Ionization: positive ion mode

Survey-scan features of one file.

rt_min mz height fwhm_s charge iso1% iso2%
11.80 243.891 1.1e1 5 - - -
11.81 143.964 3.3e1 7 - - -
11.81 279.243 2.0e1 6 - - -
11.81 111.985 1.9e1 3 - - -
11.81 335.260 2.3e1 4 - - -
11.81 110.518 1.0e1 4 - - -
11.81 468.405 3.0e0 5 - - -
11.83 156.988 1.1e1 4 - - -
11.83 100.969 5.1e0 3 - - -
11.83 147.978 5.1e0 6 - - -
11.84 113.019 2.0e1 13 - - -
11.84 101.012 8.7e0 5 - - -
11.84 102.010 3.0e0 8 - - -
11.85 102.092 3.2e0 6 - - -
11.85 391.806 2.0e0 5 - - -
11.86 337.285 1.7e1 4 - - -
11.86 126.962 4.1e0 5 - - -
11.86 114.980 4.1e0 3 - - -
11.86 102.128 3.0e0 4 - - -
11.87 154.994 1.5e1 4 - - -
11.87 529.261 2.0e0 6 - - -
11.88 142.977 1.8e1 4 - - -
11.88 153.983 8.1e0 4 - - -
11.89 111.522 3.4e1 35 - - -
11.89 117.962 9.1e0 3 - - -
11.90 130.005 5.1e0 4 - - -
11.90 292.270 3.1e0 7 - - -
11.91 490.342 9.1e0 3 - - -
11.91 110.522 8.1e0 6 - - -
11.91 534.390 6.1e0 6 - - -
11.92 484.391 3.6e1 3 - - -
11.92 445.315 3.3e1 4 - - -
11.92 115.969 2.8e1 15 - - -
11.93 498.412 1.4e1 7 - - -
11.93 468.380 1.3e1 5 - - -
11.93 112.962 9.1e0 4 - - -
11.93 314.252 8.1e0 4 - - -
11.93 146.981 5.1e0 5 - - -
11.93 261.214 3.0e0 5 - - -
11.94 182.977 2.8e1 4 - - -
11.94 165.993 1.0e1 7 - - -
11.94 114.973 8.1e0 4 - - -
11.94 600.539 3.0e0 2 - - -
11.95 366.330 3.5e1 14 - - -
11.95 423.338 2.0e1 6 - - -
11.95 158.010 1.7e1 3 - - -
11.95 114.019 8.1e0 6 - - -
11.95 163.998 4.1e0 3 - - -
11.96 380.342 3.5e1 8 - - -
11.96 396.339 3.0e1 5 - - -
11.96 130.970 2.4e1 20 - - -
11.96 102.130 5.1e0 4 - - -
11.97 440.366 3.7e1 8 - - -
11.97 446.320 1.2e1 2 - - -
11.97 109.019 4.1e0 3 - - -
11.97 313.249 1.7e1 8 - - -
11.97 579.296 1.0e1 4 - - -
11.97 126.978 5.1e0 3 - - -
11.97 112.121 4.1e0 5 - - -
11.98 110.019 2.9e1 4 - - -
11.99 379.309 3.4e1 5 - - -
12.00 126.970 6.1e0 5 - - -
12.00 142.994 6.0e0 5 - - -
12.02 393.340 1.1e1 4 - - -
12.02 101.011 8.1e0 5 - - -
12.02 178.991 8.1e0 2 - - -
12.02 242.896 8.1e0 5 - - -
12.02 260.898 4.5e0 4 - - -
12.02 108.518 3.0e0 4 - - -
12.02 140.997 2.1e1 10 - - -
12.02 128.952 2.0e1 6 - - -
12.02 137.970 8.5e0 8 - - -
12.02 114.017 6.1e0 6 - - -
12.02 167.990 5.1e0 3 - - -
12.03 111.980 1.2e1 4 - - -
12.03 394.357 1.0e1 4 - - -
12.03 153.959 8.6e0 3 - - -
12.03 142.965 4.2e0 6 - - -
12.04 182.979 2.9e1 7 - - -
12.04 145.932 8.3e0 5 - - -
12.04 114.968 7.1e0 6 - - -
12.05 497.356 3.7e1 7 - - -
12.05 100.957 7.3e0 5 - - -
12.05 456.291 5.1e0 5 - - -
12.05 196.005 5.1e0 3 - - -
12.05 112.111 3.0e0 5 - - -
12.06 100.014 1.3e1 8 - - -
12.07 411.370 1.1e1 4 - - -
12.07 102.090 6.1e0 5 - - -
12.07 190.978 3.0e0 5 - - -
12.08 454.389 2.2e1 6 - - -
12.08 291.254 1.5e1 4 - - -
12.08 117.966 1.2e1 11 - - -
12.08 115.965 2.4e1 4 - - -
12.08 165.993 1.4e1 6 - - -
12.09 149.954 6.6e0 4 - - -
12.10 112.520 2.5e1 9 - - -
12.10 223.997 1.2e1 5 - - -
12.10 493.333 5.5e0 3 - - -
12.10 108.961 4.1e0 5 - - -
